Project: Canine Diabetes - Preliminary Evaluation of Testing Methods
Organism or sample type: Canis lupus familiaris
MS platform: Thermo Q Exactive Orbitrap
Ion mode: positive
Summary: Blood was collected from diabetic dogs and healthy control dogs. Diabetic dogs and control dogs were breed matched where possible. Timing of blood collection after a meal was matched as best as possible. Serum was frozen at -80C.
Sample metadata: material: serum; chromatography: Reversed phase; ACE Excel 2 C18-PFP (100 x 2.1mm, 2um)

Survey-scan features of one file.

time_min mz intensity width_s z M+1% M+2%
7.09 113.060 6.4e5 3 1 6 -
7.09 126.039 2.9e5 2 - - -
7.10 82.022 4.1e5 15 - - -
7.10 142.086 3.2e5 2 1 7 -
7.10 140.552 3.3e5 2 - - -
7.11 229.118 1.9e5 2 1 10 30
7.11 70.012 1.2e6 83 - - -
7.11 244.154 2.5e5 2 1 14 -
7.12 172.096 4.1e5 2 - - -
7.12 194.078 4.2e5 2 1 8 -
7.12 91.524 1.7e5 14 - - -
7.13 247.128 5.3e5 2 1 14 5
7.14 230.138 3.3e5 2 1 12 -
7.14 88.023 2.6e5 5 - - -
7.14 77.999 1.7e5 13 - - -
7.15 102.007 1.5e5 7 - - -
7.16 79.018 6.6e5 19 - - -
7.16 158.096 3.1e5 4 1 17 -
7.16 261.144 4.5e5 2 1 10 -
7.16 302.195 3.6e5 2 1 17 -
7.18 255.133 7.6e5 2 1 14 -
7.18 237.123 3.0e5 2 1 15 -
7.18 227.138 1.8e5 2 1 13 -
7.18 249.120 1.7e5 2 1 13 -
7.19 158.038 4.6e5 2 2 13 -
7.19 130.050 4.5e5 2 1 6 -
7.19 178.551 4.2e5 2 2 16 -
7.19 258.076 2.9e5 2 1 10 -
7.19 167.043 2.5e5 2 2 11 -
7.21 82.022 4.0e5 4 - - -
7.21 247.128 2.9e5 2 1 13 -
7.22 92.522 5.8e5 71 - - -
7.23 99.014 3.0e5 17 - - -
7.23 203.091 1.9e5 2 - - -
7.23 82.022 4.3e5 4 - - -
7.23 83.517 1.6e5 1 - - -
7.24 181.083 3.6e5 2 1 7 -
7.24 141.091 2.9e5 2 - - -
7.25 298.005 3.5e5 2 1 14 6
7.25 144.081 5.9e5 2 1 11 -
7.26 250.110 1.6e5 2 - - -
7.27 192.069 2.5e5 2 1 10 -
7.29 171.112 1.8e5 2 - - -
7.29 83.517 1.8e5 4 - - -
7.30 244.154 3.6e5 2 1 14 -
7.30 146.980 2.5e5 22 - - -
7.30 144.982 5.2e5 22 - - -
7.31 88.023 2.1e5 3 - - -
7.31 83.517 1.8e5 1 - - -
7.31 173.030 4.6e5 95 - - -
7.32 89.507 1.0e6 21 - - -
7.32 127.039 2.3e5 2 - - -
7.32 102.006 1.8e5 8 - - -
7.32 305.156 5.9e5 2 1 15 -
7.32 283.174 4.9e5 2 1 13 -
7.33 82.022 4.3e5 3 - - -
7.34 223.093 1.8e5 2 - - -
7.34 88.023 2.0e5 2 - - -
7.35 99.014 3.0e5 17 - - -
7.35 83.517 1.7e5 2 - - -
7.35 160.075 1.7e5 2 1 15 -
7.35 77.999 1.6e5 11 - - -
7.35 147.031 1.6e5 82 - - -
7.35 192.138 5.6e5 3 1 15 -
7.35 82.022 4.3e5 1 - - -
7.36 175.047 2.0e5 2 - - -
7.36 232.154 6.4e5 2 1 13 -
7.36 225.109 1.8e5 11 1 11 -
7.37 181.072 2.0e5 2 - - -
7.38 171.149 2.0e5 306 - - -
7.38 236.128 3.6e5 2 1 16 -
7.40 265.121 3.7e5 2 1 13 -
7.41 102.007 1.6e5 6 - - -
7.41 285.090 8.4e5 1 1 16 -
7.41 258.169 6.2e5 2 1 13 -
7.41 367.149 4.4e5 2 1 21 -
7.41 295.005 1.0e6 6 1 14 -
7.41 336.032 3.5e5 5 1 16 -
7.41 310.977 2.0e5 5 1 14 13
7.41 360.201 1.6e5 1 1 21 -
7.42 253.978 1.7e5 6 - - -
7.42 188.128 2.5e5 2 1 14 -
7.42 257.058 3.2e5 2 1 13 -
7.42 285.138 2.8e5 2 1 25 -
7.42 145.084 1.7e5 2 - - -
7.43 188.505 2.6e5 2 2 20 -
7.43 180.519 1.2e6 2 2 13 -
7.43 89.507 9.9e5 2 - - -
7.43 201.033 9.9e5 2 2 21 -
7.43 83.517 1.7e5 4 - - -
7.43 79.018 6.5e5 2 - - -
7.43 218.969 2.7e5 6 - - -
7.44 184.075 6.1e5 2 1 16 -
7.44 156.081 1.9e5 2 - - -
7.44 197.128 1.8e5 2 - - -
7.44 279.079 1.7e5 2 - - -
7.44 128.049 1.5e5 2 - - -
7.44 232.154 1.2e6 2 1 11 -
7.44 113.035 2.0e5 3 - - -
7.45 89.507 9.9e5 2 - - -
7.46 307.977 2.1e5 2 1 19 -
7.46 231.170 2.7e5 2 1 12 -
7.46 223.107 2.4e5 2 1 15 -
7.47 136.112 2.4e5 3 1 9 -
7.47 152.036 8.5e5 2 2 15 -
7.47 140.528 2.7e5 2 - - -
7.48 102.061 1.9e5 12 - - -
7.48 83.517 1.7e5 3 - - -
7.49 204.123 1.5e5 2 - - -
7.50 91.024 2.8e5 82 - - -
7.50 179.068 1.9e5 2 - - -
7.50 216.069 1.5e5 2 - - -
7.50 109.022 4.8e5 60 - - -
7.50 77.999 1.6e5 10 - - -
7.51 82.022 5.1e5 14 - - -
7.51 111.537 3.6e5 52 - - -
7.51 172.102 1.8e5 8 - - -
7.51 83.517 1.7e5 3 - - -
7.51 170.081 1.6e5 2 - - -
7.51 243.182 4.1e5 5 - - -
7.52 183.113 4.7e5 2 1 10 -
7.52 194.175 2.4e5 9 - - -
7.53 344.227 1.2e6 2 1 15 2
7.53 197.128 9.9e5 2 1 10 -
7.53 92.522 5.6e5 12 - - -
7.53 349.182 3.1e5 2 1 17 -
7.53 327.200 2.4e5 2 1 16 -
7.54 217.097 2.2e5 2 - - -
7.54 102.006 1.9e5 6 - - -
7.54 83.517 1.8e5 1 - - -
7.55 82.537 5.2e5 98 - - -
7.55 103.031 2.9e5 41 - - -
7.56 171.993 5.7e5 323 1 5 6
7.56 230.149 1.6e5 2 - - -
7.56 179.072 7.5e5 2 2 24 -
7.56 117.091 2.4e5 9 - - -
7.56 131.107 2.3e5 8 1 11 -
7.56 135.062 1.6e5 7 - - -
7.56 73.065 2.3e5 8 - - -
7.57 248.004 4.6e5 3 1 11 9
7.57 166.144 1.9e5 9 - - -
7.58 89.507 1.1e6 6 - - -
7.58 110.522 6.2e5 63 - - -
7.58 215.125 2.0e5 4 - - -
7.58 83.517 1.9e5 3 - - -
7.58 152.036 1.8e5 2 - - -
7.58 224.091 5.5e5 2 1 12 -
7.58 167.040 2.9e5 3 - - -
7.58 109.521 1.9e5 41 - - -
7.58 77.999 1.6e5 3 - - -
7.59 186.018 1.6e5 81 - - -
7.59 155.118 1.9e5 2 - - -
7.60 89.507 1.0e6 2 - - -
7.60 183.112 1.0e6 2 1 10 -
7.60 79.018 5.2e5 1 - - -
7.60 211.107 2.3e5 2 - - -
7.60 123.049 2.2e5 26 - - -
7.60 102.007 1.9e5 4 - - -
7.60 169.086 1.8e5 2 - - -
7.60 156.042 1.5e5 8 - - -
7.61 232.117 3.4e5 2 - - -
7.61 77.999 1.9e5 2 - - -
7.61 83.517 1.7e5 1 - - -
7.61 79.018 7.8e5 3 - - -
7.61 264.141 1.9e5 1 - - -
7.61 108.536 1.9e5 1 - - -
7.62 261.122 1.1e6 2 - - -
7.62 84.064 7.6e5 2 - - -
7.62 163.052 1.1e6 3 2 16 -
7.62 230.097 8.9e5 2 - - -
7.62 151.544 5.7e5 3 - - -
7.62 225.152 2.3e5 1 - - -
7.62 91.054 2.2e5 2 - - -
7.63 243.053 8.3e5 3 - - -
7.63 224.071 7.3e5 2 - - -
7.63 162.110 4.3e5 2 - - -
7.63 206.176 4.0e5 2 - - -
7.63 249.060 3.6e5 3 - - -
7.63 77.038 3.1e5 2 - - -
7.63 190.083 3.0e5 2 - - -
7.63 170.060 8.4e5 2 - - -
7.63 115.053 7.2e5 2 1 9 -
7.63 447.132 5.0e5 2 - - -
7.63 142.065 4.1e5 2 - - -
7.63 360.201 3.8e5 1 - - -
7.63 158.059 3.5e5 2 - - -
7.63 346.154 3.4e5 2 - - -
7.63 651.222 3.4e5 2 1 26 -
7.63 219.075 2.4e5 2 - - -
7.63 431.168 2.4e5 1 - - -
7.63 152.046 2.2e5 1 - - -
7.63 134.093 2.0e5 2 - - -
7.63 205.403 4.9e5 2 - - -
7.63 142.539 4.8e5 3 - - -
7.63 237.086 4.2e5 2 - - -
7.63 157.076 4.0e5 2 - - -
7.63 203.082 3.7e5 2 - - -
7.63 206.024 3.1e5 2 - - -
7.63 305.021 2.7e5 2 - - -
7.64 204.090 5.5e5 2 - - -
